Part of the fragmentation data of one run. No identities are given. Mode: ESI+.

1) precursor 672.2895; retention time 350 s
peak_mz: 424.1935 190.0320 272.1765 201.0909 396.1614 137.0053 288.1955 305.1569 120.0442 390.2077
norm. int.: 100.0 15.3 10.9 7.3 6.5 5.1 3.9 3.8 3.2 2.5

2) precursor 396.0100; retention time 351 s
peak_mz: 396.0117 190.0317 244.1453 137.0054 292.9689 120.0437 362.1748 173.0591 376.7190 377.7320 80.0317 201.0897 149.0598 258.0001
norm. int.: 100.0 10.3 6.6 3.8 3.7 2.8 2.7 2.3 2.3 2.2 2.2 2.2 2.0 1.9

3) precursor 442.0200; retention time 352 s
peak_mz: 442.0170 426.9930 410.1790 424.1926 307.9570 312.0883 190.0314 401.8588 420.7780 137.0057 118.8826 302.8215 85.0495 89.0447
norm. int.: 100.0 73.4 18.8 15.9 11.2 10.7 5.5 3.0 2.9 2.8 2.7 2.5 2.2 2.1

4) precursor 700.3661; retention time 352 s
peak_mz: 424.1936 143.0854 190.0320 227.1431 272.1767 209.1324 201.0907 288.1947 305.1562 145.1010 137.0054 120.0443 390.2064 259.1703 271.1697 128.0618 131.0854 183.1174
norm. int.: 100.0 30.4 21.0 14.1 10.8 9.1 8.2 4.7 4.0 3.8 3.7 3.4 3.1 2.8 1.8 1.8 1.2 1.0

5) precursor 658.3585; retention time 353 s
peak_mz: 424.1933 190.0316 463.3197 658.3611 439.3564 546.2660 640.3460 272.1774 616.3805 201.0901 178.0320 369.2420 528.2565 351.2316 137.0052 288.1950 310.0887 390.2055
norm. int.: 100.0 26.6 24.9 24.3 19.5 13.2 12.2 10.5 10.0 9.3 8.3 7.4 6.7 6.4 5.6 5.2 4.7 4.5

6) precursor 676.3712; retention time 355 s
peak_mz: 424.1939 658.3821 439.3581 616.3835 190.0316 546.2681 137.0050 528.2532 272.1766 178.0319 201.0903 436.2308 120.0442 410.1758 422.1776 390.2089 288.1959 310.0891
norm. int.: 100.0 71.1 44.2 34.4 25.9 15.4 5.9 5.9 5.8 5.6 5.2 4.8 4.3 4.3 3.9 3.8 3.7 3.5

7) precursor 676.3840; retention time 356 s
peak_mz: 658.3864 424.1935 439.3563 616.3803 190.0320 546.2648 410.1820 272.1753 528.2531 203.0193 375.1665 469.3181 137.0058 141.9189 154.1468 178.8908 357.2792 274.1269
norm. int.: 100.0 96.4 64.2 43.1 12.4 10.4 9.7 8.7 6.9 6.0 6.0 5.7 5.7 5.3 5.2 5.1 5.0 5.0

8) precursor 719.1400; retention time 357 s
peak_mz: 477.0051 458.9945 430.9996 456.9807 440.9843 225.1270 285.9638 475.0102 412.9898 389.0063 443.9691 207.1171 428.9814 143.0851 243.1375 141.0702 169.1011 183.1168
norm. int.: 100.0 60.7 10.7 9.4 8.8 5.9 5.7 4.3 4.3 2.6 2.5 2.4 2.4 2.2 2.1 2.1 2.0 1.7

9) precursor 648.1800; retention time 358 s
peak_mz: 648.1843 412.0068 612.2083 438.0220 494.0805 594.1970 542.1294 378.0459 430.0768 425.0156 167.1067 630.1749 424.0069 97.0284 411.1506 451.0310 534.0422 391.0537
norm. int.: 100.0 25.8 16.7 9.4 8.8 7.6 5.8 3.9 3.1 2.9 2.8 2.4 2.3 1.7 1.7 1.6 1.2 1.0

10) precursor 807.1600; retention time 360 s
peak_mz: 599.0156 600.0217 565.0536 563.0386 807.1489 479.9789 702.0826 130.8719 95.0589 147.1384 425.2278 308.8094 116.9753 96.0390
norm. int.: 100.0 28.4 13.5 12.7 10.1 8.9 2.5 2.5 2.5 2.5 2.4 2.4 2.3 2.1

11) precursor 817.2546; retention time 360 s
peak_mz: 613.2190 424.1925 190.0325 377.0406 494.1797 152.0162 462.2091 273.1854 178.0317 436.1939 448.1932 394.0672 201.0906 477.2238 342.1624 137.0045 272.1745 255.0460
norm. int.: 100.0 21.7 15.9 12.2 11.3 8.1 8.0 7.6 4.5 4.1 3.8 3.5 2.9 2.9 2.5 2.0 2.0 1.9

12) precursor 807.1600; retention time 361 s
peak_mz: 599.0156 600.0237 563.0374 565.0519 479.9790 807.1542 564.0425 594.1601 444.0008 425.3829 798.9897
norm. int.: 100.0 24.8 11.6 9.2 8.3 6.6 3.6 3.1 2.3 2.1 2.1

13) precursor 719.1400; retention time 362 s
peak_mz: 477.0052 458.9940 456.9797 430.9992 440.9854 285.9643 475.0078 389.0070 412.9906 225.1287 183.1160 476.9362 443.9736 169.1010 428.9816 461.0075 141.0692 143.0854
norm. int.: 100.0 76.9 15.6 14.1 11.2 8.3 8.0 7.1 6.9 5.4 3.5 3.3 3.0 2.8 2.7 2.5 2.5 2.2

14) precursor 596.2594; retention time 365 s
peak_mz: 459.2137 236.0196 276.0149 190.0315 205.0430 238.2166 344.2019 114.0011 425.2240 271.2197 239.2490 178.0322 373.2306 386.2394 441.1973 431.2201 246.0034 230.0281
norm. int.: 100.0 54.1 35.2 25.5 14.9 14.4 13.9 8.1 8.1 7.4 7.4 7.2 6.9 6.1 6.0 5.7 5.2 4.4

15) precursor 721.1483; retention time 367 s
peak_mz: 477.0049 458.9940 479.0039 143.0853 440.9828 430.9987 460.9921 285.9631 459.9994 532.8472 493.7903 370.9931 443.9702 414.4143 287.9341 428.9773 158.9032 113.0686
norm. int.: 100.0 81.9 19.6 18.2 15.5 14.2 13.4 4.8 4.4 3.6 3.6 3.3 3.2 3.1 3.1 3.1 2.8 2.6

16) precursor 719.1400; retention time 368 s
peak_mz: 477.0056 458.9938 456.9848 430.9998 475.0120 440.9822 225.1280 285.9648 389.0041 236.9315 155.0597 412.9897 309.7311 341.3922
norm. int.: 100.0 81.5 22.7 17.5 15.2 15.0 6.3 5.6 5.5 4.6 4.3 4.3 4.3 4.2

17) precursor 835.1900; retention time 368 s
peak_mz: 599.0157 600.0237 563.0389 479.9790 565.0547 835.1960 564.0455 622.1924 445.0096 444.0014 447.0017 528.0716 799.2200
norm. int.: 100.0 27.6 12.2 11.4 9.8 4.8 4.7 2.7 2.6 2.3 1.7 1.7 1.4

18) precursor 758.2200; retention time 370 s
peak_mz: 299.0608 91.0574 359.0292 167.0555 239.0951 344.9768 225.0430 415.0344 429.0874 281.0497 355.0693 285.0100 149.0449 283.0291 221.0847 675.0297 743.3734 337.3238
norm. int.: 100.0 41.6 40.6 35.2 23.0 22.3 17.0 14.7 12.4 12.3 12.0 11.6 10.8 4.7 4.2 3.2 3.1 2.9

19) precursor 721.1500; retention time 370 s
peak_mz: 477.0057 458.9943 143.0855 460.9931 479.0029 478.0045 245.1538 440.9819 389.0058 430.9974 298.1674 140.0615 121.9514 202.0879 195.0481
norm. int.: 100.0 55.8 18.8 18.4 15.8 6.5 6.3 4.6 4.3 4.2 3.6 3.5 3.3 3.1 3.0

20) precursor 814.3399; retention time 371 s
peak_mz: 477.0045 458.9940 431.0011 303.3676 653.5619 249.8487
norm. int.: 100.0 89.7 43.9 4.2 3.7 3.7

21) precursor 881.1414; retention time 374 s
peak_mz: 644.9629 645.9690 525.9258 643.9655 608.9895 668.1392 881.1310 516.5950 538.6782 611.0042 217.7701 249.7411 232.9062 112.9649 94.9570
norm. int.: 100.0 28.7 11.8 4.1 3.3 3.0 2.8 2.7 2.7 2.7 2.6 2.4 2.1 2.0 2.0

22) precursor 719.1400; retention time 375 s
peak_mz: 477.0043 458.9945 456.9838 431.0007 475.0132 425.1964 440.9831 285.9671 258.8649 302.8320 183.1172 243.1891 167.1984
norm. int.: 100.0 70.1 20.2 7.8 5.9 5.2 5.2 5.1 4.1 3.9 3.8 3.7 3.6

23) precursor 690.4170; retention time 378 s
peak_mz: 672.4069 453.3731 630.4014 178.0327 371.2945 190.0326 149.8242 400.3758 291.1638
norm. int.: 100.0 94.7 41.5 7.7 6.6 6.1 4.1 3.8 3.7

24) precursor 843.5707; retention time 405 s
peak_mz: 424.1935 563.4020 380.2045 190.0320 284.1094 396.1978 373.2292 137.0051 495.3017 272.1774 268.0762 201.0905 532.3494 533.4301 695.8784 487.0339 114.0998 224.7414
norm. int.: 100.0 24.8 16.6 15.9 9.5 8.5 4.1 3.0 2.9 2.9 2.8 2.7 2.3 2.1 1.9 1.8 1.8 1.7

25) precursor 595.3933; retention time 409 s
peak_mz: 410.1779 190.0322 258.1613 201.0902 137.0056 274.1798 291.1404 120.0444 376.1905 187.0755 497.2846 395.0077
norm. int.: 100.0 20.1 13.3 7.6 7.1 6.4 5.1 4.6 3.8 1.5 1.1 1.0

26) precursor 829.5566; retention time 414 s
peak_mz: 280.2629 424.1937 262.2528 406.3688 299.1278 190.0320 182.1902 272.1764 644.3403 201.0908 238.1805 785.5691
norm. int.: 100.0 33.1 11.1 9.9 6.7 6.0 3.6 2.8 2.3 1.6 1.6 1.0

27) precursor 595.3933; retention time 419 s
peak_mz: 410.1779 190.0317 258.1609 201.0908 311.3127 274.1797 376.1893 291.1408 120.0445 137.0053 312.3169 187.0753 257.1523 328.3383
norm. int.: 100.0 16.6 13.1 5.5 5.2 4.9 4.5 4.4 4.0 3.5 3.4 3.1 1.6 1.0

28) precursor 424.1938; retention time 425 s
peak_mz: 424.1935 190.0322 272.1761 201.0907 137.0049 120.0442 305.1566 288.1950 390.2038 271.1675 307.6671 123.0435 401.2694 307.1964
norm. int.: 100.0 36.5 17.7 15.6 9.1 8.5 6.1 5.0 2.5 2.2 1.6 1.5 1.4 1.2

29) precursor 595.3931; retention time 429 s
peak_mz: 410.1780 190.0317 258.1607 137.0057 291.1397 201.0906 274.1796 120.0441 376.1890 187.0744 311.3106 312.3162
norm. int.: 100.0 15.0 12.3 6.2 6.1 4.8 4.1 3.9 3.3 2.7 1.6 1.5

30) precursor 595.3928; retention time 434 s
peak_mz: 410.1781 190.0319 258.1613 274.1789 201.0911 291.1411 137.0052 376.1906 120.0443 257.1533 187.0750
norm. int.: 100.0 14.1 11.9 5.4 5.2 4.3 3.8 2.9 2.9 2.5 2.3

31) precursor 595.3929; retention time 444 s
peak_mz: 410.1781 190.0319 258.1608 137.0048 291.1395 274.1795 201.0909 120.0442 376.1904 187.0753 257.1537
norm. int.: 100.0 14.2 11.8 5.6 5.1 5.1 4.8 4.2 4.1 3.8 1.2

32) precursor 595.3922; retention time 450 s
peak_mz: 410.1779 190.0319 258.1606 274.1801 137.0053 120.0441 291.1408 201.0908 187.0753 376.1910 257.1542
norm. int.: 100.0 13.0 11.6 7.1 5.4 5.0 4.8 4.7 3.4 2.0 1.6

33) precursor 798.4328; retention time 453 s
peak_mz: 424.1937 190.0319 272.1766 201.0908 137.0055 288.1955 305.1565 120.0443 390.2067 271.1683 188.0833 230.0637
norm. int.: 100.0 20.3 11.6 9.1 4.9 4.7 4.3 3.6 3.4 1.8 1.2 1.1

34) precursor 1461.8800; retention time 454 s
peak_mz: 424.1938 425.1968 190.0321 272.1767 201.0911 288.1962 137.0053 390.2058 425.1432 305.1566 273.1789 995.6953 1218.8643 191.0342 285.1486 735.7621 779.5978 373.0667
norm. int.: 100.0 34.7 12.0 6.1 5.6 2.3 2.2 2.0 2.0 1.7 1.5 1.4 1.4 1.4 1.3 1.3 1.3 1.3

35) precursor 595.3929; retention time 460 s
peak_mz: 410.1782 190.0319 258.1613 201.0907 137.0054 291.1407 274.1802 120.0444 187.0753 376.1883 257.1531
norm. int.: 100.0 16.5 11.7 5.7 4.7 4.6 4.2 4.0 3.1 3.1 1.7

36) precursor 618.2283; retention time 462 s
peak_mz: 618.2274 190.0318 450.0397 158.9631 90.9765 201.0085 120.0446 226.9510 461.1928 107.1114 167.8789 100.0165
norm. int.: 100.0 71.4 46.4 1.8 1.7 1.5 1.5 1.5 1.2 1.1 1.1 1.1

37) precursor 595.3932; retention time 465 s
peak_mz: 410.1782 190.0318 258.1613 120.0441 201.0910 376.1916 274.1789 137.0053 291.1398 257.1537
norm. int.: 100.0 18.6 11.9 5.6 5.5 4.9 4.7 3.6 2.2 1.7

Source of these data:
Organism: Pseudomonas
Instrument: Q Exactive
Study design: Bioactivity-guided fractionation of a crude Pseudomonas extract. The extract was separated by solid-phase extraction steps and numbered fractions, which were analysed by LC-MS/MS.
Fraction: 12
Project: Fractions Pseudomonas
Tags: Bioactivity guided fractionation
